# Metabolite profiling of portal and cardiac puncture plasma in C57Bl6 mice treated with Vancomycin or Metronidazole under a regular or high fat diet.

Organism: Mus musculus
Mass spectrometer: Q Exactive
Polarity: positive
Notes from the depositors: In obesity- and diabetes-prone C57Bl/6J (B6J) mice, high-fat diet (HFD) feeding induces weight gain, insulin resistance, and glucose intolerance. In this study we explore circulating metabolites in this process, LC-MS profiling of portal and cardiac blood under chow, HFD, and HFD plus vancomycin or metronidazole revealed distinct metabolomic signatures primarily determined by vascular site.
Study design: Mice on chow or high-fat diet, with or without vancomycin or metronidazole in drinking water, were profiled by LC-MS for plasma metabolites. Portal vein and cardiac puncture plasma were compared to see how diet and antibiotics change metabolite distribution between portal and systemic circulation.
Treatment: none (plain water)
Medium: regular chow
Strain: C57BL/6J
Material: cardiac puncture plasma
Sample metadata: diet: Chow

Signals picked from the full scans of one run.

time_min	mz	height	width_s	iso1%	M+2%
8.09	76.075	6.2e5	6	-	-
8.09	171.016	6.2e5	2	6	8
8.09	192.998	6.1e5	3	-	-
8.10	647.313	6.7e5	3	63	-
8.10	625.331	4.4e5	3	64	-
8.10	427.801	3.8e5	5	-	-
8.10	636.322	3.6e5	3	63	-
8.10	644.309	2.5e5	2	44	-
8.10	633.318	2.5e5	3	47	-
8.10	358.206	2.5e5	5	-	-
8.10	655.300	2.4e5	3	60	-
8.10	208.971	2.3e5	3	-	-
8.10	519.322	2.2e5	4	-	-
8.11	658.304	3.4e5	3	90	-
8.11	76.075	2.7e6	1	-	-
8.11	139.122	2.7e5	29	-	-
8.12	427.300	7.7e5	5	17	-
8.12	173.200	2.4e5	20	16	-
8.12	90.054	1.4e6	3	-	-
8.12	348.745	3.5e5	4	37	-
8.14	496.301	6.2e5	9	-	-
8.14	143.153	3.7e5	49	9	-
8.14	173.077	3.1e5	14	-	-
8.15	496.802	2.8e5	7	-	-
8.16	110.026	2.3e5	3	-	-
8.18	84.044	1.6e6	1	-	-
8.18	418.294	3.6e5	3	42	-
8.18	509.309	3.3e5	4	-	-
8.18	375.062	2.4e5	5	-	-
8.18	174.148	1.9e5	3	-	-
8.19	247.165	1.1e6	10	-	-
8.19	272.206	6.7e5	4	16	-
8.19	195.122	6.2e5	26	-	-
8.19	467.230	3.0e5	3	-	-
8.19	391.281	2.7e5	34	-	-
8.19	358.205	2.4e5	3	-	-
8.19	203.113	5.6e5	3	-	-
8.19	145.169	2.2e5	27	-	-
8.20	101.070	1.3e6	2	-	-
8.20	127.049	3.2e5	3	-	-
8.20	84.044	2.6e6	1	7	-
8.20	222.987	3.4e5	5	-	-
8.20	467.732	2.0e5	3	-	-
8.20	191.039	2.5e6	6	-	-
8.20	488.164	1.9e6	3	28	-
8.20	167.021	1.7e6	4	6	9
8.20	244.585	1.6e6	3	31	-
8.20	171.075	7.0e5	4	-	-
8.20	359.088	5.9e5	5	10	-
8.20	170.055	4.9e5	4	-	-
8.20	186.028	3.2e5	4	-	-
8.21	102.054	2.7e5	4	-	-
8.21	510.146	2.5e5	4	26	-
8.21	148.073	1.6e6	3	-	-
8.21	315.125	1.1e6	4	16	-
8.21	168.005	5.7e5	4	-	-
8.21	171.184	5.2e5	74	-	-
8.21	265.098	2.3e5	3	-	-
8.21	118.064	2.3e5	32	-	-
8.22	207.013	1.2e6	5	-	-
8.22	171.148	1.0e6	11	-	-
8.22	161.091	9.1e5	3	-	-
8.22	219.096	6.2e5	4	-	-
8.22	337.107	5.4e5	5	-	-
8.22	153.034	3.2e5	4	-	-
8.22	527.139	5.1e5	5	-	-
8.22	526.120	4.7e5	4	-	-
8.22	269.693	2.8e5	4	20	-
8.22	543.113	2.2e5	5	18	-
8.23	290.157	2.3e6	3	16	-
8.23	203.138	6.0e5	3	-	-
8.23	239.147	2.2e5	27	-	-
8.23	183.073	4.3e5	2	-	-
8.23	100.075	2.5e5	12	-	-
8.24	132.101	9.5e5	5	-	-
8.24	104.106	1.1e6	1	-	-
8.25	240.100	1.7e6	4	17	-
8.25	518.315	1.1e6	10	20	-
8.25	512.332	4.4e5	4	-	-
8.25	138.052	5.7e5	3	-	-
8.25	160.033	4.7e5	3	-	-
8.26	534.313	2.3e5	3	25	-
8.26	146.117	3.3e5	3	-	-
8.26	276.178	2.6e5	3	18	-
8.27	172.058	9.4e5	3	21	-
8.27	382.117	5.3e5	2	25	-
8.27	220.018	4.8e5	5	-	-
8.27	413.320	4.6e5	4	22	-
8.27	186.111	4.3e5	3	13	-
8.27	217.128	3.7e5	3	-	-
8.27	180.571	2.0e5	4	-	-
8.28	398.090	7.1e5	3	25	10
8.28	207.164	4.6e5	3	26	-
8.28	518.816	4.5e5	9	-	-
8.28	186.057	7.9e5	3	9	6
8.31	191.101	1.9e5	3	-	-
8.33	245.178	3.7e5	4	-	-
8.34	207.205	1.1e6	2	15	-
8.34	105.103	1.6e6	4	10	-
8.34	243.181	1.2e6	4	-	-
8.34	90.976	2.5e5	9	-	-
8.36	199.155	3.5e5	4	-	-
8.37	116.106	2.2e5	3	-	-
8.37	365.114	1.3e6	4	20	-
8.37	123.080	2.4e5	26	-	-
8.38	132.076	2.3e6	1	-	-
8.38	175.107	2.2e5	4	-	-
8.39	193.149	3.0e5	4	-	-
8.39	357.294	2.7e6	3	18	-
8.39	179.151	6.5e5	3	-	-
8.39	206.043	3.6e5	34	-	-
8.39	541.330	3.2e5	5	-	-
8.39	173.077	2.5e5	5	-	-
8.41	161.129	1.3e6	3	-	-
8.41	182.114	4.0e5	3	-	-
8.41	385.289	1.6e6	5	23	-
8.41	540.327	1.5e6	6	54	-
8.41	379.173	4.8e5	4	30	-
8.41	276.142	2.9e5	4	-	-
8.42	136.047	2.7e6	1	-	-
8.42	132.070	9.4e5	2	-	-
8.43	375.713	2.1e6	4	-	-
8.43	132.070	1.6e6	3	-	-
8.43	750.416	3.4e5	4	45	-
8.43	133.073	2.6e6	2	-	-
8.44	141.983	2.9e5	13	-	-
8.44	163.122	2.6e5	5	-	-
8.44	202.074	2.6e5	3	-	-
8.44	112.017	2.1e5	2	-	-
8.44	438.176	3.4e5	3	-	-
8.44	496.336	2.8e5	14	-	-
8.45	547.264	1.1e6	3	-	-
8.45	275.026	2.3e5	3	-	-
8.45	235.996	2.1e5	3	-	-
8.45	90.054	2.3e6	4	-	-
8.45	234.000	4.8e5	3	-	-
8.45	307.108	3.4e5	3	-	-
8.45	525.282	3.3e5	2	-	-
8.46	376.214	8.8e5	4	-	-
8.46	205.081	3.7e5	4	-	-
8.46	135.101	3.1e5	23	-	-
8.46	188.977	3.0e5	10	-	-
8.46	432.168	2.4e5	3	-	-
8.46	301.100	2.4e5	3	-	-
8.46	297.142	2.2e5	3	-	-
8.46	126.054	2.0e5	12	-	-
8.46	678.330	5.6e5	3	35	-
8.46	176.040	5.3e5	4	-	-
8.46	264.141	3.1e5	3	-	-
8.46	81.017	2.9e5	63	-	-
8.46	152.021	2.9e5	7	-	-
8.46	114.066	6.6e5	6	-	-
8.46	347.147	5.5e5	5	30	-
8.46	333.758	2.9e5	4	-	-
8.46	137.051	2.5e5	4	-	-
8.46	548.267	2.3e5	2	-	-
8.47	417.198	3.9e5	4	-	-
8.47	161.968	3.5e5	12	-	-
8.47	131.533	3.0e5	10	-	-
8.47	155.055	2.1e5	4	-	-
8.47	163.132	7.5e5	68	-	-
8.47	143.958	7.3e5	13	-	-
8.47	111.020	3.8e5	12	-	-
8.48	139.987	7.3e5	13	-	-
8.48	180.571	4.2e5	4	25	-
8.48	172.058	3.4e5	3	-	-
8.48	228.006	3.3e5	9	-	-
8.48	142.990	3.2e5	11	-	-
8.49	162.075	2.9e5	2	-	-
8.49	182.984	2.3e5	1	-	-
8.49	145.954	4.7e5	11	-	-
8.49	491.204	3.4e5	4	25	-
8.49	513.395	2.2e5	3	25	-
8.50	136.047	2.6e6	2	-	-
8.50	360.135	2.4e6	5	19	4
8.50	140.995	9.3e5	14	-	-
8.50	190.118	3.1e5	4	-	-
8.50	144.981	5.7e5	71	-	-
8.50	403.300	2.6e5	5	-	-
8.50	518.314	2.3e5	8	47	-
8.50	257.201	2.5e6	4	24	-
8.50	583.400	4.7e5	3	27	-
8.51	189.122	1.0e6	5	13	-
8.52	198.084	1.8e6	4	6	-
8.52	326.750	3.1e5	5	36	-
8.53	292.203	2.2e6	4	29	-
8.53	562.339	1.7e6	10	56	-
8.53	226.010	7.3e5	12	-	-
8.53	428.331	5.2e5	3	21	-
8.53	214.058	3.2e5	3	-	-
8.53	173.077	2.9e5	14	19	-
8.54	146.080	5.3e5	4	8	3
8.54	146.979	3.4e5	25	-	-
8.54	257.030	2.3e5	4	14	-
8.55	181.987	3.0e5	12	-	-
8.55	241.057	2.7e5	3	-	-
8.55	153.570	2.4e5	1	-	-
8.55	245.074	4.1e5	20	13	-
8.55	301.209	3.8e5	6	37	-
8.56	175.107	1.8e6	4	-	-
8.56	387.305	7.1e5	4	20	-
8.57	144.555	2.7e5	1	-	-
8.59	154.066	6.7e5	3	17	-
8.59	144.555	4.0e5	3	-	-
8.59	327.111	2.3e6	3	16	5
8.59	288.103	7.1e5	3	20	6
8.59	609.251	3.8e5	3	43	-
8.60	343.085	2.8e6	3	17	10
8.60	167.012	4.0e5	22	-	-
8.60	194.095	3.6e5	3	23	-
8.60	148.096	3.4e5	4	12	-
8.60	631.233	3.0e5	3	28	15
8.60	272.206	2.9e5	4	21	-
8.60	72.080	2.5e5	4	-	-
8.60	174.580	2.5e5	3	25	-
8.61	198.086	5.6e5	3	8	-
8.63	132.076	1.2e6	4	-	-
8.63	160.096	3.8e5	3	12	-
8.63	216.062	6.9e5	4	7	-
8.63	110.008	5.4e5	1	-	-
8.63	277.071	5.3e5	3	12	-
8.63	293.045	3.1e5	3	12	12
8.64	255.089	1.7e6	3	9	4
8.64	221.168	1.4e6	4	26	-
8.65	262.126	2.7e5	3	-	-
8.65	585.355	4.2e5	8	-	-
8.66	104.106	1.1e6	5	-	-
8.66	245.159	4.6e5	4	14	-
8.66	505.358	2.3e5	5	26	-
8.66	82.537	3.1e5	1	-	-
8.67	253.182	8.1e5	5	-	-
8.67	112.006	6.8e5	2	-	-
8.67	293.211	2.7e5	4	32	-
8.67	584.352	1.6e6	10	61	-
8.68	256.211	1.8e6	4	14	-
8.68	284.206	8.9e5	6	27	-
8.68	223.987	6.1e5	5	-	-
8.68	253.684	2.4e5	4	27	-
8.68	177.995	2.1e5	5	-	-
8.69	94.044	1.9e6	1	-	-
8.69	192.061	2.8e6	5	9	14
8.69	82.537	6.0e5	5	-	-
8.69	152.032	2.1e5	5	-	-
8.69	241.998	1.8e6	5	-	-
8.69	291.974	3.9e5	5	30	-
8.69	82.013	3.8e5	6	-	-
8.70	94.045	2.5e6	2	-	-
8.70	129.019	1.0e6	6	-	-
8.70	146.029	5.3e5	6	16	-
8.70	123.040	4.3e5	4	14	-
8.70	85.027	3.8e5	2	-	-
8.70	355.977	2.0e5	3	-	-
8.70	243.995	5.1e5	4	17	-
8.70	73.531	2.2e5	1	-	-
8.71	112.006	1.3e6	5	-	-
8.71	205.119	1.0e6	2	-	-
8.71	242.999	4.7e5	4	-	-
8.71	114.558	4.2e5	5	-	-
8.71	268.958	3.0e5	5	-	-
8.71	94.546	2.2e5	3	-	-
8.72	276.117	8.2e5	4	-	-
8.72	245.214	4.5e5	3	-	-
8.72	111.011	2.6e5	4	-	-
8.72	308.071	2.3e5	4	-	-
8.72	94.545	3.1e5	4	-	-
8.72	102.090	2.3e5	2	-	-
8.73	94.045	1.8e6	3	-	-
8.73	85.027	9.8e5	4	-	-
8.73	95.043	4.3e5	5	-	-
8.73	226.103	1.1e6	4	-	-
8.73	130.085	5.4e5	5	-	-
8.73	407.235	2.5e5	3	-	-
8.73	159.985	2.0e5	3	-	-
8.73	205.120	2.2e6	3	-	-
8.73	145.049	9.8e5	4	-	-
8.73	239.147	2.6e5	28	-	-
8.74	100.111	2.2e5	9	-	-
8.75	167.030	2.7e5	3	-	-
8.75	229.047	1.9e5	1	-	-
8.76	129.065	5.9e5	4	-	-
8.76	330.146	2.6e5	3	-	-
8.77	562.339	3.8e5	9	-	-
8.77	249.151	2.0e5	3	-	-
8.77	90.054	2.1e5	10	-	-
8.77	196.153	2.1e5	9	-	-
8.78	248.147	1.3e6	4	-	-
8.78	272.206	4.8e5	4	-	-
8.78	132.101	3.0e5	11	-	-
8.78	217.103	2.1e5	11	-	-
8.78	262.163	1.7e6	3	11	-
8.78	135.101	2.7e5	9	-	-
8.78	116.070	2.0e5	8	-	-
8.79	606.867	1.1e6	7	39	-
8.80	167.012	2.1e6	2	-	-
8.81	166.052	2.9e6	2	-	-
8.81	125.985	2.9e6	2	3	-
8.81	606.365	1.8e6	8	-	-
8.81	162.111	1.3e6	1	-	-
8.81	274.222	3.3e5	3	-	-
8.81	94.044	3.0e5	4	-	-
8.82	147.120	2.9e6	4	3	-
8.82	132.137	3.2e5	4	-	-
8.83	84.959	1.1e6	2	-	-
8.84	428.278	3.6e5	3	-	-
8.85	221.168	2.9e5	4	28	-
8.85	584.854	2.6e5	6	-	-
8.87	173.200	2.7e5	20	-	-
8.88	296.968	2.6e5	9	-	-
8.88	84.959	2.1e6	3	-	-
8.88	629.380	5.1e5	7	-	-
8.90	324.218	1.9e5	2	-	-
8.90	163.109	2.6e6	4	-	-
8.90	168.015	6.4e5	13	-	-
8.91	248.147	2.1e6	6	14	-
8.91	214.916	3.1e5	6	-	-
8.91	125.020	2.8e5	2	-	-
8.91	323.215	1.2e6	2	-	-
8.91	171.004	3.3e5	5	-	-
8.91	170.957	2.5e5	9	-	-
8.91	159.984	2.1e5	3	-	-
8.92	102.033	8.0e5	8	-	-
8.92	200.067	7.4e5	4	-	-
8.92	152.946	7.2e5	12	-	-
8.92	584.352	6.5e5	7	-	-
8.92	345.197	5.3e5	2	-	-
8.92	255.942	4.8e5	6	-	-
8.92	220.933	2.1e5	3	-	-
8.92	639.939	2.0e5	3	-	-
8.92	628.377	1.9e6	9	59	-
8.92	129.978	3.6e5	10	-	-
8.92	629.881	2.0e5	4	-	-
8.93	193.973	5.1e5	14	-	-
8.93	123.080	2.0e5	1	-	-
8.93	273.952	3.9e5	8	-	-
8.93	99.530	3.9e5	2	-	-
8.93	232.926	2.9e5	7	-	-
8.93	90.525	2.4e5	5	-	-
8.93	159.985	2.0e5	3	-	-
8.94	171.004	3.6e5	6	-	-
8.94	111.038	9.2e5	9	-	-
8.94	122.546	6.3e5	6	-	-
8.94	300.200	2.4e5	3	-	-
8.95	185.022	1.3e6	13	-	-
8.96	176.127	1.5e6	5	11	-
8.96	245.073	3.5e5	9	-	-
8.97	141.065	9.8e5	5	8	-
8.97	195.122	7.3e5	459	-	-
8.97	243.181	9.0e5	3	28	-
8.97	176.163	8.6e5	4	14	-
8.97	145.169	2.2e5	8	-	-
8.98	208.038	1.0e6	14	-	-
8.98	309.135	2.0e5	4	-	-
8.99	176.010	4.3e5	4	-	-
8.99	102.127	3.0e6	2	-	-
8.99	173.077	3.7e5	8	-	-
9.00	341.288	8.6e5	4	-	-
9.00	315.248	2.8e5	3	19	-
9.00	160.036	7.5e5	3	7	-
9.00	111.039	4.6e5	5	-	-
9.01	84.959	1.6e6	3	-	-
9.03	606.867	3.6e5	7	-	-
9.03	650.390	1.4e6	9	67	-
9.06	118.081	2.5e6	2	-	-
9.08	258.142	2.4e5	3	-	-
9.08	273.119	8.8e5	3	8	-
9.09	156.041	1.9e6	7	-	-
9.09	330.145	2.1e5	3	-	-
9.09	374.223	1.9e5	2	-	-
9.10	294.211	1.5e6	3	-	-
9.10	393.278	1.9e5	2	-	-
9.11	177.133	3.0e5	4	-	-
9.11	288.201	2.2e5	3	-	-
9.12	143.153	3.3e5	224	-	-
9.12	145.169	2.5e5	181	-	-
9.14	103.130	2.4e5	2	-	-
9.15	141.113	9.4e5	2	-	-
9.15	146.979	2.8e5	15	-	-
9.15	672.403	1.2e6	8	62	-
9.16	84.959	8.8e5	11	-	-
9.17	103.130	2.0e5	11	-	-
9.18	245.074	3.4e5	159	13	-
9.18	278.216	7.4e5	5	13	-
9.19	119.089	1.7e6	2	-	-
9.19	673.405	3.7e5	8	11	-
9.19	102.127	2.9e6	10	-	-
9.19	157.169	2.5e6	3	10	-
9.21	162.142	5.6e5	4	-	-
9.21	243.181	3.1e5	4	26	-
9.22	229.117	4.6e5	6	12	-
9.23	131.128	2.7e5	3	4	-
9.24	174.134	7.6e5	2	-	-
9.25	174.134	7.9e5	2	-	-
9.25	298.081	2.1e5	4	-	-
9.26	396.280	2.4e5	3	21	-
9.26	276.099	1.0e6	5	13	6
9.27	110.581	5.2e5	4	-	-
9.27	140.606	2.3e6	4	-	-
9.27	292.196	2.4e6	5	11	-
9.27	279.202	1.7e6	4	13	-
9.27	241.029	7.0e5	6	9	13
